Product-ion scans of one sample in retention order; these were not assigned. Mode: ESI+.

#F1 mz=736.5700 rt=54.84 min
mz|RA
184.0728|100
185.0764|25
186.0771|11
736.5759|5

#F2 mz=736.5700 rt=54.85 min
mz|RA
184.0431|100
185.0076|29
186.0311|10
359.2575|2
368.4052|5
369.3776|3
378.2773|8
612.6744|2
718.7494|4

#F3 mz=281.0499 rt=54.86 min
mz|RA
169.1068|17
181.1782|11
206.1269|11
207.2164|15
221.2431|13
223.1773|15
245.2329|30
262.2992|15
263.2016|100
264.3157|17

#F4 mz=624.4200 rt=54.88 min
mz|RA
295.2369|10
352.4351|10
536.6097|14
564.4584|15
566.6807|14
568.4090|53
589.5568|20
592.6677|12
606.6923|100
607.5358|37

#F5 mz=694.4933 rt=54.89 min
mz|RA
184.0382|100
185.0222|21
186.0878|4
570.5621|29
607.5330|5
637.5012|10
638.4818|13
675.7592|4
676.7029|9
677.6626|4

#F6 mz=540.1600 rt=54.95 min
mz|RA
149.0443|75
151.0412|52
283.0472|62
299.0605|28
300.0609|29
301.0577|100
302.0583|34
303.0550|45
419.0311|47
522.5594|27

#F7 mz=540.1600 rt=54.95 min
mz|RA
281.0636|3
282.0905|3
283.0807|10
284.0969|5
285.0817|5
506.4731|3
507.1726|35
521.8265|8
523.1197|100
523.7643|5

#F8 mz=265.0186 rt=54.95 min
mz|RA
95.0855|1
97.1007|1
109.1009|1
111.1171|1
132.1381|1
133.1408|1
135.1161|1
248.9869|1
249.9945|1
265.0190|100

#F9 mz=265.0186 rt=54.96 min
mz|RA
133.1519|37
135.1313|6
149.0940|10
151.1055|10
207.1773|11
219.2623|8
223.1695|9
246.2932|14
247.2281|100
248.1902|8

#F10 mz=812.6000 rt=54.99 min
mz|RA
184.0829|100
185.0637|27
186.0424|9
208.0453|3
605.7031|3
627.7614|13
714.8083|2
725.6200|3
753.7097|5
769.6299|3

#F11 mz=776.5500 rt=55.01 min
mz|RA
164.0075|5
184.0730|100
185.0764|35
186.0773|35
187.0811|7
293.3018|8
385.2720|9
386.2759|20
387.2804|15
635.5030|11

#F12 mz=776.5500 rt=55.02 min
mz|RA
184.0283|12
385.3144|19
386.3044|33
387.3021|22
390.3185|77
391.3155|100
392.3066|53
591.6624|9
757.6874|8
758.6526|42

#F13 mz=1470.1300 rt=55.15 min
mz|RA
734.7051|86
735.6803|100
736.6425|27
748.7013|13
749.7036|17
750.7096|4
917.7371|5
918.7498|7
1410.1730|4
1411.2791|3

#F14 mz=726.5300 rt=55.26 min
mz|RA
361.3542|19
362.3525|31
363.3459|21
364.3267|74
365.3107|100
366.2919|49
601.6606|3
667.6832|9
707.6505|16
708.6521|42

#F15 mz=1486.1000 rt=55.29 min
mz|RA
718.0785|10
718.8188|74
724.6831|10
732.7095|10
760.9087|59
761.7310|98
762.6517|39
767.8204|11
768.7548|100
782.7350|24

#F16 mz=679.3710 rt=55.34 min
mz|RA
305.3519|4
322.0355|10
323.3403|23
511.3358|3
567.3682|26
623.4619|100
662.2156|23

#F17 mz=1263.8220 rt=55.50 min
mz|RA
263.2405|18
577.7812|25
578.7529|19
831.9225|25
899.7052|23
971.8972|65
972.9376|100
1058.5770|36
1220.1550|30
1245.9240|38

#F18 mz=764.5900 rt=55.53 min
mz|RA
124.9994|4
184.0728|100
185.0765|40
186.0771|43
187.0805|10

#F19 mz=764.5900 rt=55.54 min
mz|RA
184.0403|100
185.0714|48
186.0930|46
187.0763|11
188.0323|2
623.6703|3
705.5986|3
721.6082|5

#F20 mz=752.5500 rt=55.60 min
mz|RA
364.3272|74
365.3140|100
366.3221|52
387.4315|23
388.3696|37
389.3741|35
390.3405|36
391.3469|63
392.3357|37
734.6583|71

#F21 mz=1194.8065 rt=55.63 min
mz|RA
563.2719|17
619.3698|22
675.4337|33
729.3146|62
731.4956|55
785.2676|100
840.8558|17
841.4833|66
896.9404|14
897.5837|31

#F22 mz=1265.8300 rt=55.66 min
mz|RA
309.3149|16
558.7298|23
576.6580|78
638.8068|9
738.7461|14
900.8501|30
1062.9347|100
1146.9006|7
1204.6948|8
1233.7496|7

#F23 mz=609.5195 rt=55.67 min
mz|RA
279.2529|60
281.0947|8
305.3326|15
355.0885|100
371.1081|8
553.4096|16
577.2492|7
590.7305|25
591.6517|49
592.5262|6

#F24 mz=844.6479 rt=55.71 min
mz|RA
184.0776|16
603.5381|10
657.7175|9
658.7049|11
659.7203|61
703.6553|100
784.6630|16
785.6455|52
786.7172|53
826.7605|22

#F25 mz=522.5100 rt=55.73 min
mz|RA
252.2678|8
253.2711|14
254.2748|6
264.2679|55
265.2712|100
266.2745|51
282.2784|13
283.2817|23
284.2846|12
504.5041|4

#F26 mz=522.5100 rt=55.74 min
mz|RA
264.2923|35
265.2950|69
266.2794|33
282.2961|5
283.3130|8
284.3004|5
492.5886|19
502.5798|3
504.5788|100
505.2090|5

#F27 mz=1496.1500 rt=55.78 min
mz|RA
734.7189|75
735.6970|93
736.6796|22
748.6509|12
749.7064|15
760.7148|81
761.6887|100
762.6627|27
774.7067|11
775.7223|16

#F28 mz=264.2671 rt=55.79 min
mz|RA
109.0719|3
132.1270|100
133.1148|59
135.0532|3
146.1814|4
205.2126|2
236.2020|2
245.2170|3
246.1669|15
247.2545|19

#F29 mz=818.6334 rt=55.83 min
mz|RA
184.0619|100
255.3013|14
283.3476|4
309.3655|32
552.4561|9
633.7323|12
677.6273|89
759.6583|17
760.7623|79
800.9288|4

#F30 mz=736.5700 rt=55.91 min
mz|RA
124.9994|3
184.0727|100
185.0764|26
186.0771|11

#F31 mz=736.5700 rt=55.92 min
mz|RA
184.0391|100
185.0770|34
186.0475|11

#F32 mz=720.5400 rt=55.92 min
mz|RA
184.0727|100
185.0763|10
186.0769|4
579.5229|14

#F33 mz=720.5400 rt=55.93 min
mz|RA
184.0569|65
185.0517|11
186.0320|3
577.5623|9
578.6233|18
579.6018|100
580.5161|2
702.8113|2

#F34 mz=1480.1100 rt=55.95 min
mz|RA
577.5698|23
718.6493|100
719.6995|99
720.7244|56
733.7550|17
734.7446|25
760.6378|94
761.6900|78
762.6565|77
1421.2013|21

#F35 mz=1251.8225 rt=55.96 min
mz|RA
554.4785|24
786.6519|100
795.4604|60
945.2032|26
956.2351|33
998.6343|41
1193.0380|33
1215.8019|40
1220.0322|52
1233.9821|94

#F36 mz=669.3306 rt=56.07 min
mz|RA
277.3103|10
295.3010|92
340.0232|30
650.9515|11
652.3000|100

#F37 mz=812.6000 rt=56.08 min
mz|RA
184.0152|100
184.9874|28
185.9704|10
207.9962|3
605.5560|3
627.6342|3
714.5850|4
725.6107|3
752.5454|2
753.6370|7

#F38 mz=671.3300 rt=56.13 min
mz|RA
277.3009|8
295.3090|64
297.3503|23
340.0493|9
341.1057|6
342.0324|19
652.7406|7
653.7982|27
654.4256|100

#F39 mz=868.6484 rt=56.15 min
mz|RA
246.1307|9
479.4233|8
504.3786|15
613.5705|24
683.6763|100
808.7522|8
809.5240|10
810.7867|24
836.8137|8
850.8501|26

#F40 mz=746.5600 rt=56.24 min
mz|RA
184.0622|100
185.0264|3
577.5802|3
603.6152|6
604.6454|13
605.6180|78
703.6456|4
728.7339|2

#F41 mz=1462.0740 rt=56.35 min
mz|RA
577.5758|76
578.5559|59
603.6298|100
604.6100|98
605.6526|3
718.5729|48
719.6127|39
743.5811|4
744.6439|70
745.6315|67

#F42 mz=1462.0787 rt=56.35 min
mz|RA
95.0854|6
161.1126|4
184.0725|13
265.2485|8
405.4688|4
577.5176|91
603.5328|100
778.1334|4
945.5432|4
1334.4204|4

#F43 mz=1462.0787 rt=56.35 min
mz|RA
577.5948|71
578.2427|3
603.6149|100
604.3204|5
717.7650|4
718.6460|42
744.6029|67
745.4462|2

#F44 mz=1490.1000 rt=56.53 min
mz|RA
95.0851|5
98.9845|4
121.1000|3
124.9997|5
135.1169|3
184.0728|100
265.2520|3
603.5344|12
604.5370|17
605.5416|8

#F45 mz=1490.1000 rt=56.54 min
mz|RA
603.6283|63
604.6375|100
605.6168|50
730.7394|3
744.6041|40
745.6405|59
746.6219|34
760.7540|3
786.8086|2
1349.2893|2

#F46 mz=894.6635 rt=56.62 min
mz|RA
136.8480|6
184.0727|100
185.0763|10
246.0853|6
458.9616|6
530.8430|6
591.1555|6
591.5339|12
677.6915|8
711.4311|12

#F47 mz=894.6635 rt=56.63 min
mz|RA
637.5980|17
638.7673|18
639.6832|50
709.7601|75
762.7476|43
763.6937|100
773.6918|22
835.3407|25
836.8342|82
876.7062|46

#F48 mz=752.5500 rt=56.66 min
mz|RA
360.3068|21
361.2670|15
364.2811|14
365.3037|19
390.3152|35
392.3307|58
393.3300|72
394.3310|47
611.6133|100
734.6527|50

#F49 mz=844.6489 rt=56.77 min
mz|RA
184.1211|10
283.2916|12
307.2466|9
578.4639|7
659.7429|99
703.6282|20
785.6921|15
786.6875|100
826.8080|16
827.7446|8

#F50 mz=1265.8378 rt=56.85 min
mz|RA
480.5818|55
613.4058|69
800.6664|50
812.7662|37
927.4620|58
958.8129|100
994.9651|39
1058.4785|39
1216.5425|39
1247.9916|95

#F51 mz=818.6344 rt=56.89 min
mz|RA
184.1306|37
563.7521|8
633.6646|100
634.3320|4
677.6661|40
759.7379|25
760.7345|10
775.7350|13
800.9403|7
801.7556|4

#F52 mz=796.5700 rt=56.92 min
mz|RA
184.0336|24
264.2542|2
613.5882|6
615.6953|5
616.7232|5
653.6688|8
654.6804|13
655.6466|100
656.6306|2
737.5746|26

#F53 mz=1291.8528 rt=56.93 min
mz|RA
602.6579|14
632.8716|6
998.0077|19
998.8804|51
999.9695|81
1000.8813|100
1001.9480|7
1088.8698|16
1231.0697|10
1273.9374|22

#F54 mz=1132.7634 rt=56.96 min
mz|RA
309.2765|100
506.4389|37
528.3893|41
763.5919|20
973.7002|19
1062.5240|21
1087.0245|25
1115.2213|76
1116.0435|27
1123.4698|52

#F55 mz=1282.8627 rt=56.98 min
mz|RA
587.9630|33
647.4864|27
678.5873|25
959.4385|32
1105.0452|32
1239.9973|51
1243.5851|57
1246.3049|27
1265.2646|100
1266.1599|48

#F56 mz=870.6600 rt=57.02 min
mz|RA
95.0853|6
109.1008|4
123.1165|2
184.0726|25
246.0878|6
307.2619|64
309.2777|100

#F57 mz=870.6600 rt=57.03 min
mz|RA
184.1524|3
307.2506|72
309.2324|100
309.9531|7
685.7867|17
729.6541|39
811.6235|4
812.7179|8
852.7211|12
853.7863|4

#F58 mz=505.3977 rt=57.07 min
mz|RA
235.2376|6
266.3268|8
267.3261|7
281.1990|6
284.3508|15
337.3671|6
393.4207|14
469.4898|8
487.5752|100
488.4635|7

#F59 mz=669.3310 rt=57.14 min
mz|RA
277.3483|10
283.2675|3
295.2747|98
311.3544|4
340.0116|31
482.5337|3
538.6678|3
613.5018|6
650.9114|26
652.2316|100

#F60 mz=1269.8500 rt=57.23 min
mz|RA
262.9847|72
396.1159|69
479.2262|100
827.2643|72
964.9018|83
1002.2793|82
1180.3799|75
1195.1301|69
1230.1206|71
1255.1206|80

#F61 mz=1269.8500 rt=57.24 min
mz|RA
620.3743|29
718.8071|25
834.8196|100
835.6929|24
939.1235|18
978.8363|19
1032.0414|18
1211.9650|25
1226.9382|55
1252.0913|74

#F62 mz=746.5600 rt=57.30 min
mz|RA
184.0100|100
185.0104|12
186.0321|3
280.2806|2
505.4140|3
603.5989|3
604.6226|7
605.6074|29

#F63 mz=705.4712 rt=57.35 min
mz|RA
184.0711|100
185.0446|12
311.3338|12
364.3215|11
365.3395|19
366.3126|14
564.6487|15
649.5245|11
686.7577|27
687.6987|34

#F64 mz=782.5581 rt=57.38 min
mz|RA
184.0553|25
599.5798|14
627.6462|6
641.6234|100
642.4530|3
723.5531|89
739.5695|3

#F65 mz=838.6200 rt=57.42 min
mz|RA
184.0576|100
185.0275|9
186.0501|3
653.6542|22
779.5742|12

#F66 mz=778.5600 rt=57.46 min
mz|RA
184.0259|19
385.2847|18
386.3069|35
387.3213|24
389.3384|14
390.2814|33
392.3293|71
393.3206|100
394.3217|48
760.6577|59

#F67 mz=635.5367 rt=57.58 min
mz|RA
307.3643|28
309.3432|2
523.3833|12
579.4293|100
580.0668|5
600.5961|2
616.7994|2
617.6858|12
618.6239|11

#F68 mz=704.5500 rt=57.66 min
mz|RA
184.0727|80
185.0769|5
314.2773|6
339.2882|51
340.2916|100
341.2943|61
364.2604|10
365.2632|15
366.2649|7
686.5377|5

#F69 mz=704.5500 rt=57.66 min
mz|RA
339.3244|17
340.3216|26
341.3356|19
364.3159|71
365.2947|100
366.2981|60
391.3253|10
392.3244|7
563.6646|14
686.6658|32

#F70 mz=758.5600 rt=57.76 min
mz|RA
184.0727|100
294.3144|47
617.5481|16

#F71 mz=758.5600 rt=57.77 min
mz|RA
184.0883|22
294.3271|15
617.6493|100
618.6047|3
699.5990|5

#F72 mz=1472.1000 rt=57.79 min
mz|RA
339.3369|2
364.2195|5
627.7396|2
628.6302|3
629.6041|100
702.5809|18
768.6487|2
770.5999|78
993.0116|11

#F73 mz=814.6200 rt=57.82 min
mz|RA
184.0537|100
185.0675|25
186.0482|8
629.6206|4
673.6155|2
755.5925|7
771.5524|19

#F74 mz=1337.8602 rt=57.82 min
mz|RA
770.7083|52
774.9147|49
786.8217|100
797.8622|78
800.7948|77
971.2336|64
1108.9910|55
1116.9799|94
1126.4119|71
1135.0754|63

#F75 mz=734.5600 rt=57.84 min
mz|RA
184.0773|100
185.0337|5
591.6566|8
592.6881|31
593.6450|60

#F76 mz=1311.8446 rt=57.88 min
mz|RA
566.6030|11
744.7996|37
746.7734|100
774.8005|12
947.0293|14
1012.8795|12
1276.0833|9
1294.0331|15
1295.0782|13
1303.6758|24

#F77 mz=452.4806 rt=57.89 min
mz|RA
158.2084|9
284.3154|11
312.3631|30
356.4336|27
366.4452|25
394.4556|11
417.4219|11
433.5189|18
434.5151|100
435.4436|53

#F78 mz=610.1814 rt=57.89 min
mz|RA
149.0446|17
221.0840|28
239.0945|16
281.0506|15
285.0090|28
299.0611|20
355.0692|100
400.9840|13
415.0357|11
418.9945|7

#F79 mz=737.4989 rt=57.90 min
mz|RA
102.0911|11
116.1067|6
123.1164|21
184.0726|14
185.0764|5
186.0771|4
311.2935|25
368.3510|100
394.3668|5

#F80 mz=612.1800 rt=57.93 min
mz|RA
149.0444|24
221.0835|32
239.0941|17
285.0085|27
287.0056|19
299.0606|19
355.0688|65
356.0691|40
357.0663|100
402.9812|14

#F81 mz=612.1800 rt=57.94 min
mz|RA
221.0730|5
281.0423|4
283.0876|4
355.1133|62
356.1084|47
357.0885|100
371.0855|4
373.1013|6
579.1717|8
595.0104|7

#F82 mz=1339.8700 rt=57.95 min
mz|RA
631.4393|10
774.7067|100
786.7887|9
800.8837|21
966.9078|7
1055.8751|8
1124.8771|8
1304.2208|7
1307.6472|8
1322.1321|24

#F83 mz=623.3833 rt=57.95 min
mz|RA
399.1342|6
455.1966|35
511.2595|100
567.3211|18

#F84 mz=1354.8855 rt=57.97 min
mz|RA
770.6663|50
771.7355|43
786.7911|99
787.7379|100
788.8528|32
1284.3049|54
1295.0908|33
1296.6932|44
1318.8853|38
1337.2427|61

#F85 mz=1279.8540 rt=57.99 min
mz|RA
614.6631|65
780.7484|69
802.8430|61
812.9041|61
947.8035|94
955.9545|63
1023.9047|100
1049.8875|62
1244.0779|90
1263.2542|100

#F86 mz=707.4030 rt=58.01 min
mz|RA
184.0981|39
322.0851|31
333.3998|31
351.3881|100
352.0099|5
564.7073|5
565.6519|19
566.6342|10
688.8938|10
690.3181|65

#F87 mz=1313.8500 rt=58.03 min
mz|RA
745.7988|7
746.7019|100
747.7213|25
748.7393|10
774.7939|8
973.3958|7
1022.8322|78
1023.4700|10
1295.9562|7
1297.0613|8

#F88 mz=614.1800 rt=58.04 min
mz|RA
149.0444|61
221.0834|37
223.0803|47
285.0085|47
286.0087|36
287.0058|100
301.0580|47
357.0663|92
358.0671|44
359.0638|59

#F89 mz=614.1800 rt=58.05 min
mz|RA
223.1445|4
283.0755|6
355.1513|21
356.1726|32
357.1426|100
358.1101|55
359.1171|65
373.2205|5
581.1937|12
597.1353|9

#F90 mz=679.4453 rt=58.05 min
mz|RA
95.0856|4
184.0725|21
510.2807|6
511.2967|4
565.3447|6
566.3452|46
567.3492|100
605.3777|3
622.4075|16
623.4105|82

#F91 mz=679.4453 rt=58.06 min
mz|RA
341.3371|7
538.7081|15
566.4504|5
567.4722|10
621.6935|7
622.5562|39
623.5264|100
660.8722|6
661.7092|16
662.6047|10

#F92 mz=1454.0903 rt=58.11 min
mz|RA
361.3104|10
364.3461|9
392.2935|24
561.6233|4
611.6295|8
702.5913|40
734.7539|6
752.6006|100
952.8914|15
974.9785|10

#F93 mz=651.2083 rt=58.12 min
mz|RA
590.6801|9
591.6383|11
593.6038|14
594.5051|28
595.4858|55
614.7870|10
615.6278|9
619.7534|8
632.7051|100
633.6838|73

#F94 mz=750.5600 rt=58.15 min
mz|RA
184.0900|33
359.3665|23
364.2756|95
387.3372|33
390.3456|67
392.4182|49
609.7456|20
663.6074|44
707.6904|100
732.7216|46

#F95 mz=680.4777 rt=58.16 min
mz|RA
297.2965|3
441.5010|4
561.5825|3
583.4574|5
625.5908|14
645.9469|4
662.6929|7
663.7165|25
664.5366|100
665.6649|6

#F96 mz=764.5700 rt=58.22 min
mz|RA
102.1275|10
124.9994|2
184.0728|100
185.0764|24
186.0771|10

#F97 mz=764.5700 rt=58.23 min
mz|RA
184.0755|100
185.0812|27
186.0540|8
378.3461|12
387.3154|4
525.5643|3
579.5460|2
623.7009|3
746.6711|3

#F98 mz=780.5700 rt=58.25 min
mz|RA
387.4171|21
388.3364|43
389.3120|28
391.4580|6
392.3525|65
393.3129|100
394.3249|52
639.6519|43
761.7301|5
762.6411|35

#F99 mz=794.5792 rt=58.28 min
mz|RA
184.0438|86
264.2832|2
508.4737|4
526.4197|10
614.7360|3
632.6896|2
653.5924|100
735.6671|11

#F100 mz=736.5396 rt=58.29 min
mz|RA
184.0727|100
185.0762|23
186.0773|9
294.3146|44
295.3181|45
296.3205|9
327.0614|3
495.2628|9
551.3284|13
607.3923|5

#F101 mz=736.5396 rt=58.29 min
mz|RA
184.0547|41
185.1089|8
294.2853|29
295.3405|44
607.5240|7
662.6866|3
663.5315|100
664.5321|5
701.5793|3
718.7549|5

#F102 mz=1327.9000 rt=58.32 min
mz|RA
495.3633|16
496.2569|18
551.4443|22
552.3776|17
607.5145|21
608.4097|34
609.4669|9
663.7036|45
664.5690|100
665.6305|44

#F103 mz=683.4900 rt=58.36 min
mz|RA
231.2516|41
445.1068|44
467.1117|68
485.5480|58
600.8711|47
646.9656|41
664.7958|100
665.9575|84
666.6620|100
668.7914|43

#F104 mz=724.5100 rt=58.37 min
mz|RA
311.3371|61
361.3288|20
364.3728|58
600.7202|8
609.6201|11
664.6177|20
665.5314|91
681.6459|100
706.4457|24
707.3550|9

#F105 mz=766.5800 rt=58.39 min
mz|RA
146.9816|9
164.0073|5
184.0729|100
185.0768|21
186.0774|29
187.0806|7
327.0703|19
389.3076|12
495.2487|10
552.3047|6

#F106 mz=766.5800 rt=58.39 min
mz|RA
184.0795|20
185.1025|8
378.3048|100
389.3401|40
390.3365|8
406.4648|6
625.6372|49
707.5826|17
723.6182|7
748.7117|23

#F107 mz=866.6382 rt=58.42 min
mz|RA
184.0362|100
185.1216|27
186.0351|14
204.1972|17
262.0916|22
506.4492|22
611.6782|38
681.7605|94
806.6704|16
848.7234|19

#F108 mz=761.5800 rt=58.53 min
mz|RA
184.0863|100
185.0585|13
294.3240|10
295.3223|4

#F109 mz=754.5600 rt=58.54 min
mz|RA
361.3176|5
362.3263|9
363.3439|7
390.3595|3
392.3791|24
393.3628|35
394.3564|21
613.6415|100
736.6755|15

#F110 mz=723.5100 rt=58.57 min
mz|RA
184.0445|12
185.0229|6
186.0244|3
608.4746|2
663.4963|32
664.5018|100
665.2516|4
667.7113|4
705.6118|3
706.6460|3

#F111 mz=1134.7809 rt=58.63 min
mz|RA
309.3199|42
337.3424|30
379.2761|23
531.3113|35
532.3505|22
651.6312|35
709.7045|43
934.7412|31
1046.9193|22
1117.0146|100

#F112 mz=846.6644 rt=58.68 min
mz|RA
184.0637|74
283.3038|24
309.3030|22
591.6555|19
661.7875|100
663.5555|10
705.6438|89
787.5684|41
788.7159|67
828.7507|23

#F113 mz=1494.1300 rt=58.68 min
mz|RA
184.0726|97
495.2531|4
552.3144|3
605.5480|63
606.5521|100
607.5543|45
795.2652|4
887.6232|4
1037.6477|4
1185.9448|3

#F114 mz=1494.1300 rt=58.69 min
mz|RA
605.6276|67
606.6100|100
607.6055|51
746.6189|40
747.6185|59
748.6333|32

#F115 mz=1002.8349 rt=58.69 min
mz|RA
309.2779|15
311.2938|14
340.3926|100

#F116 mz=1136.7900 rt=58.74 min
mz|RA
309.3738|47
498.4292|40
502.6090|52
530.3600|33
598.8346|32
715.6455|45
784.8110|38
1092.9958|41
1119.0958|100
1119.8942|45

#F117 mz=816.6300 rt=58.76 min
mz|RA
184.0240|100
184.9971|26
185.9786|9
675.7030|2
685.5414|5
757.7032|9
773.5752|14
798.8044|3

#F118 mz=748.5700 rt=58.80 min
mz|RA
184.0467|11
185.0114|2
605.6420|8
606.6990|13
607.6321|100
608.4819|2

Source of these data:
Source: Homo sapiens
Instrument: LTQ Orbitrap Velos
Time: 36 h
Material: primary lung fibroblasts
Treatment: mock infection (control)
Method: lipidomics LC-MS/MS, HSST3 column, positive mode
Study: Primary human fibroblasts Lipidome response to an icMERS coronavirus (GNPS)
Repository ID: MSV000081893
